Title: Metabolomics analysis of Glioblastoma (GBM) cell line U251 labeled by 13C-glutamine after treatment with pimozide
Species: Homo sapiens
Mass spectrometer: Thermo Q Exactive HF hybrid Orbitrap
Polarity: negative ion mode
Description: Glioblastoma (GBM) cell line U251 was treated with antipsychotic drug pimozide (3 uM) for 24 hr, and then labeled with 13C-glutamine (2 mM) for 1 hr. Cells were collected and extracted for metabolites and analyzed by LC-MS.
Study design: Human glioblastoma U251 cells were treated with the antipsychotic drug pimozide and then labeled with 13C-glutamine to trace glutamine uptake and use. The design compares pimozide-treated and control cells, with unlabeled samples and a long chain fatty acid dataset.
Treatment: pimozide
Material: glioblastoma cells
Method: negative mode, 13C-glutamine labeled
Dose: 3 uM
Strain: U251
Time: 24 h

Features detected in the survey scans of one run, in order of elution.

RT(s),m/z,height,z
370,207.836,8.7e5,-
370,135.021,8.9e5,-
370,202.802,3.2e5,-
371,132.868,1.1e6,-
371,184.020,5.5e5,-
371,134.865,1.1e6,-
371,205.840,9.0e5,-
371,115.004,5.3e5,-
371,150.039,3.5e5,-
371,601.152,3.0e5,-
371,209.833,2.8e5,-
371,186.017,2.2e5,-
371,176.056,2.0e5,-
371,178.054,2.1e5,-
372,244.995,2.9e5,-
372,340.940,2.8e5,-
372,218.067,2.5e5,-
372,324.914,1.8e5,-
372,329.856,1.8e5,-
372,378.974,2.3e5,-
372,195.033,1.9e5,-
372,176.046,1.7e5,-
372,261.812,6.8e5,-
372,263.963,2.4e5,-
372,260.815,3.4e5,-
372,247.093,2.9e5,-
372,327.859,1.9e5,-
372,193.026,6.3e5,-
372,134.018,5.3e5,-
372,309.112,9.4e5,-
372,173.843,5.7e5,-
372,356.993,3.3e5,-
372,414.964,2.0e5,-
372,342.997,1.8e5,-
372,264.959,2.4e5,-
373,117.929,1.9e5,-
373,170.848,2.6e5,-
373,176.837,1.5e6,-
373,177.845,2.2e5,-
374,175.839,5.0e5,-
374,178.834,2.2e5,-
374,177.837,2.0e5,-
374,168.991,2.0e5,-
374,204.033,1.7e5,-
375,201.124,4.7e5,-
375,239.044,3.1e5,-
376,284.955,1.8e5,-
376,131.036,2.0e5,-
376,302.993,1.8e5,-
376,203.067,1.5e6,1
376,96.969,7.0e5,-
376,126.020,7.0e5,-
376,149.047,5.0e5,-
376,157.077,4.7e5,-
376,173.057,4.0e5,-
376,180.066,1.8e5,-
376,255.054,6.4e5,-
376,257.051,2.0e5,-
377,354.150,2.7e5,-
377,168.832,1.7e5,-
377,356.148,1.7e5,-
378,253.826,8.8e5,-
378,221.842,5.1e5,-
378,221.093,4.4e5,-
378,232.853,2.1e5,-
378,234.850,1.7e5,-
378,219.845,7.8e5,-
378,168.078,4.0e5,-
378,128.892,2.0e5,-
378,305.068,2.6e5,-
379,307.576,2.8e5,-
379,256.822,1.1e6,-
379,187.043,1.9e5,-
379,258.818,1.0e6,-
379,364.889,3.4e5,-
379,277.020,1.8e5,-
379,621.178,6.5e5,-
379,151.874,3.4e5,-
380,265.119,1.7e5,-
380,130.889,2.3e5,-
380,196.074,1.2e6,-
380,146.082,7.1e5,-
380,302.993,2.3e5,-
381,187.109,4.9e5,-
381,198.071,4.0e5,-
381,618.160,2.5e5,-
381,223.019,2.3e5,-
381,322.929,1.9e5,-
381,121.029,1.7e5,-
381,167.019,7.6e5,-
381,356.994,3.2e5,-
381,220.065,3.1e5,-
381,209.066,2.1e5,-
381,154.869,7.2e5,-
381,246.937,3.8e5,-
381,247.039,1.2e6,-
381,138.056,4.7e5,-
381,297.822,4.0e5,-
381,122.061,2.2e5,-
381,165.034,1.0e6,-
381,216.036,7.8e5,-
381,166.051,7.3e5,-
381,150.023,6.1e5,-
381,284.955,5.3e5,-
381,146.046,2.4e5,-
382,179.056,3.0e5,-
382,197.999,3.8e5,-
382,335.796,6.0e5,-
382,178.073,3.2e5,-
382,337.793,2.5e5,-
382,613.145,1.9e5,-
382,156.866,4.7e5,-
382,249.110,4.1e5,-
382,276.913,3.2e5,-
382,299.819,3.1e5,-
382,492.941,1.7e5,-
382,333.799,5.5e5,-
382,278.910,2.5e5,-
382,380.971,2.5e5,-
382,170.997,1.9e5,-
382,330.961,1.8e5,-
383,244.130,9.5e5,-
383,290.904,8.6e5,-
383,354.997,4.8e5,-
383,228.980,4.8e5,-
383,320.977,4.2e5,-
383,366.885,3.9e5,-
383,342.997,3.6e5,-
383,320.062,3.5e5,-
383,266.127,2.0e5,-
383,431.168,2.0e5,-
383,416.920,1.8e5,-
383,377.085,1.8e5,-
383,265.020,1.8e5,-
383,380.944,1.7e5,-
383,162.023,1.5e6,-
383,611.144,1.3e6,1
383,362.933,9.6e5,1
383,227.985,7.4e5,-
383,231.135,7.4e5,-
383,378.974,5.7e5,-
383,232.924,5.3e5,-
383,234.920,5.3e5,-
383,167.836,4.3e5,-
383,414.964,3.9e5,-
383,267.016,3.8e5,-
383,171.831,3.5e5,-
383,344.994,3.0e5,-
383,280.106,2.9e5,-
383,369.132,2.5e5,-
383,368.881,2.2e5,-
383,357.132,1.9e5,-
383,416.961,1.7e5,-
383,312.908,1.9e5,-
383,306.076,1.9e5,-
383,244.995,4.4e5,-
383,264.959,4.0e5,-
383,275.053,1.4e6,-
383,225.989,7.2e5,-
383,300.996,6.6e5,1
383,255.054,2.8e5,-
383,151.062,2.3e5,-
383,128.999,1.8e5,-
383,443.168,1.7e5,-
384,287.911,4.5e5,-
384,195.905,2.5e5,-
384,330.919,2.2e5,-
384,277.050,5.1e5,-
384,289.907,4.1e5,-
384,242.999,3.3e5,-
384,189.040,2.1e5,-
384,174.946,2.3e5,-
384,276.057,1.7e5,-
385,316.081,6.1e5,-
385,318.078,2.4e5,-
385,137.892,6.0e5,-
386,125.873,3.9e5,-
386,232.800,1.8e5,-
386,205.840,9.9e5,-
386,157.863,7.6e5,-
386,193.037,7.1e5,-
386,230.007,6.6e5,-
386,341.940,1.8e5,-
386,201.087,1.7e5,-
386,215.877,1.7e5,-
386,427.174,1.7e5,-
386,130.957,1.3e6,-
386,213.927,2.2e5,-
386,260.062,3.1e5,-
386,127.870,2.5e5,-
386,187.061,2.4e5,-
386,191.056,1.9e5,-
386,207.836,8.6e5,-
386,115.921,5.5e5,-
386,117.019,2.6e5,-
386,134.047,2.5e5,-
386,234.800,1.8e5,-
386,138.890,1.7e5,-
386,132.954,5.9e5,-
386,194.029,4.8e5,-
386,209.833,2.9e5,-
386,165.019,4.5e5,-
386,263.962,4.4e5,-
386,170.833,2.9e5,-
387,228.010,1.7e6,1
387,161.842,1.5e6,-
387,114.056,9.0e5,-
387,169.834,5.8e5,-
387,204.033,4.7e5,-
387,213.880,4.0e5,-
387,119.073,3.3e5,-
387,190.018,3.2e5,-
387,161.045,3.0e5,-
387,231.931,2.9e5,-
387,105.019,2.4e5,-
387,214.923,2.1e5,-
387,215.067,2.0e5,-
387,191.082,2.0e5,-
387,233.801,1.8e5,-
387,158.046,1.7e5,-
387,221.853,1.7e5,-
387,132.900,8.3e5,-
387,168.991,3.3e5,-
387,175.044,3.2e5,-
387,187.108,2.3e5,-
387,129.019,1.9e5,-
387,133.052,6.1e5,-
387,130.051,2.1e5,-
387,277.020,1.8e5,-
387,194.906,1.6e6,-
387,132.923,2.6e5,-
387,160.061,2.1e5,-
387,252.941,1.7e5,-
388,132.030,2.0e5,-
388,312.908,2.0e5,-
388,393.277,2.4e5,-
388,330.919,1.8e5,-
388,211.930,1.3e6,-
388,172.958,1.7e6,-
388,174.954,1.6e6,-
388,232.924,6.5e5,-
388,320.932,4.0e5,-
388,366.885,2.9e5,-
388,176.950,2.8e5,-
388,174.077,1.7e5,-
388,268.901,7.2e5,-
388,128.035,6.0e5,-
388,364.889,3.1e5,-
388,265.020,1.7e5,-
389,182.988,1.6e6,1
389,287.911,4.2e5,-
389,174.947,2.1e5,-
389,322.929,2.1e5,-
389,175.953,1.8e5,-
389,259.129,1.0e6,1
389,270.897,4.4e5,-
389,505.987,2.8e5,-
389,262.060,2.4e5,-
389,305.068,2.0e5,-
389,154.947,4.5e5,-
389,139.984,3.7e5,-
389,130.889,3.4e5,-
389,307.577,2.4e5,-
389,193.017,2.2e5,-
390,265.850,2.0e5,-
390,193.073,3.3e5,-
390,238.926,3.1e5,-
390,236.929,7.1e5,-
390,139.051,2.7e5,-
391,189.060,7.1e5,-
391,305.044,5.4e5,-
391,310.061,4.2e5,-
391,128.892,3.0e5,-
391,455.096,1.7e5,-
391,181.072,5.2e5,-
391,144.066,2.0e5,-
391,218.053,3.6e5,-
391,279.866,2.0e5,-
391,70.946,8.6e5,-
392,128.999,2.9e5,-
392,130.996,1.8e5,-
392,72.943,6.6e5,-
392,147.030,8.3e5,1
392,180.859,1.8e5,-
392,152.047,2.4e5,-
392,259.004,3.0e5,-
392,101.024,2.8e5,-
392,99.926,2.3e5,-
393,379.076,4.9e5,-
393,381.073,3.0e5,-
393,142.975,6.0e5,-
394,706.354,1.2e6,-
394,552.496,8.2e5,-
394,636.416,6.1e5,-
394,414.618,4.3e5,-
394,140.976,2.9e5,-
394,564.480,2.6e5,-
394,704.357,1.1e6,-
394,488.550,6.9e5,-
394,266.795,4.5e5,-
394,782.284,3.6e5,-
394,340.686,3.1e5,-
394,239.831,2.8e5,-
394,89.970,2.1e5,-
394,638.412,1.8e5,-
394,114.894,1.3e6,-
394,188.826,1.2e6,-
394,268.792,5.1e5,-
394,134.943,3.5e5,-
394,235.837,3.2e5,-
394,342.725,2.6e5,-
394,628.427,1.2e6,-
394,634.418,1.2e6,-
394,132.946,8.6e5,-
394,708.351,8.5e5,-
394,562.483,7.2e5,-
394,702.359,5.8e5,-
394,264.756,5.7e5,-
394,710.348,5.1e5,-
394,780.286,3.8e5,-
394,626.429,3.6e5,-
394,87.973,3.4e5,-
394,778.290,3.2e5,-
394,700.362,2.5e5,-
394,192.863,2.0e5,-
394,344.722,2.0e5,-
394,784.282,1.9e5,-
394,194.860,1.8e5,-
394,106.959,2.4e5,-
394,712.346,2.1e5,-
394,122.926,2.8e5,-
394,270.790,2.2e5,-
395,263.096,3.7e5,-
395,237.834,4.5e5,-
395,327.931,4.1e5,-
395,335.050,5.1e5,-
395,337.047,2.9e5,-
395,690.380,1.9e5,-
395,145.014,7.8e5,-
395,105.038,5.7e5,-
395,255.996,3.5e5,-
395,329.928,3.3e5,-
395,614.450,2.8e5,-
395,216.043,2.5e5,-
395,289.069,1.9e5,-
395,392.652,1.4e6,-
395,390.655,1.4e6,-
395,466.584,1.2e6,-
395,320.717,1.2e6,-
395,464.587,8.8e5,-
395,253.999,7.9e5,-
395,394.649,6.9e5,-
395,468.581,6.8e5,-
395,540.516,6.2e5,-
395,388.658,6.1e5,-
395,542.514,5.0e5,-
395,538.519,4.6e5,-
395,462.590,3.8e5,-
395,470.579,3.4e5,-
395,616.447,3.3e5,-
395,544.510,3.2e5,-
395,396.647,2.7e5,-
395,536.522,1.7e5,-
395,240.793,1.2e6,-
395,244.787,9.7e5,-
395,322.714,2.7e5,-
395,524.543,2.3e5,-
396,170.855,9.4e5,-
396,374.681,6.0e5,-
396,450.611,4.3e5,-
396,246.784,3.3e5,-
396,448.613,3.0e5,-
396,372.683,2.6e5,-
396,452.607,2.2e5,-
396,300.748,1.6e6,-
396,302.746,1.1e6,-
396,298.751,9.0e5,-
396,376.678,4.7e5,-
396,304.743,4.3e5,-
396,378.675,2.9e5,-
396,432.639,1.8e5,-
396,358.707,3.3e5,-
396,360.704,2.7e5,-
396,284.774,1.2e6,-
396,226.816,1.1e6,-
396,282.777,7.2e5,-
396,224.819,7.1e5,-
396,228.813,6.0e5,-
396,288.769,3.4e5,-
396,286.771,8.5e5,-
396,342.733,3.2e5,-
396,344.730,2.6e5,-
397,324.762,3.3e5,-
397,214.836,2.8e5,-
397,270.797,1.7e6,-
397,266.803,1.5e6,-
397,212.839,1.2e6,-
397,326.759,6.4e5,-
397,272.794,6.0e5,-
397,328.756,5.0e5,-
